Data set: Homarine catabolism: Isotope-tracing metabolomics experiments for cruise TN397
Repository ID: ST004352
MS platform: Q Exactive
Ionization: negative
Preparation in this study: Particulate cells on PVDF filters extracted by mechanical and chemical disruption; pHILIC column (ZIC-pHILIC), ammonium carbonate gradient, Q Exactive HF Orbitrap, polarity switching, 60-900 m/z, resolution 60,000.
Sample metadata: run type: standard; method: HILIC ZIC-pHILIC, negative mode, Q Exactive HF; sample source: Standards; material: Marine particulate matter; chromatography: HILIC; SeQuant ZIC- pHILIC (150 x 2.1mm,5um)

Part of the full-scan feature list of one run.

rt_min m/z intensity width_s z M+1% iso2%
11.66 343.064 1.3e5 15 - - -
11.66 138.030 7.9e4 75 - - -
11.66 201.078 5.7e4 15 - - -
11.66 174.078 4.9e4 12 - - -
11.66 126.030 4.8e4 30 - - -
11.66 112.051 4.6e4 11 - - -
11.67 66.008 2.7e5 30 - - -
11.67 161.083 9.7e4 15 - - -
11.67 221.999 7.3e4 17 - - -
11.67 150.030 5.6e4 60 - - -
11.67 85.040 5.0e4 35 - - -
11.67 124.068 4.4e4 62 - - -
11.69 61.115 2.5e5 32 - - -
11.69 112.014 5.5e4 33 - - -
11.69 116.034 4.4e4 28 - - -
11.70 171.138 4.2e4 24 - - -
11.72 61.027 9.2e4 30 - - -
11.72 218.067 5.4e4 44 - - -
11.72 91.039 5.2e4 23 - - -
11.72 151.062 4.8e4 42 - - -
11.72 94.040 4.7e4 26 - - -
11.72 155.035 4.5e4 15 - - -
11.73 102.055 2.5e5 21 - - -
11.73 95.060 4.7e4 45 - - -
11.75 306.077 4.1e5 24 - - -
11.75 128.034 2.0e5 24 - - -
11.75 164.046 6.4e4 51 - - -
11.76 186.025 9.3e4 22 - - -
11.76 135.970 5.5e4 38 - - -
11.80 226.913 5.0e4 16 - - -
11.81 61.005 9.1e4 11 - - -
11.81 307.080 6.8e4 16 - - -
11.81 151.039 4.3e4 15 - - -
11.81 190.974 4.1e4 9 - - -
11.83 203.056 2.5e5 13 - - -
11.83 78.966 7.1e4 38 - - -
11.84 61.001 4.5e5 16 - - -
11.84 134.981 4.4e4 12 - - -
11.86 122.035 3.7e5 11 - - -
11.86 107.024 2.3e5 19 - - -
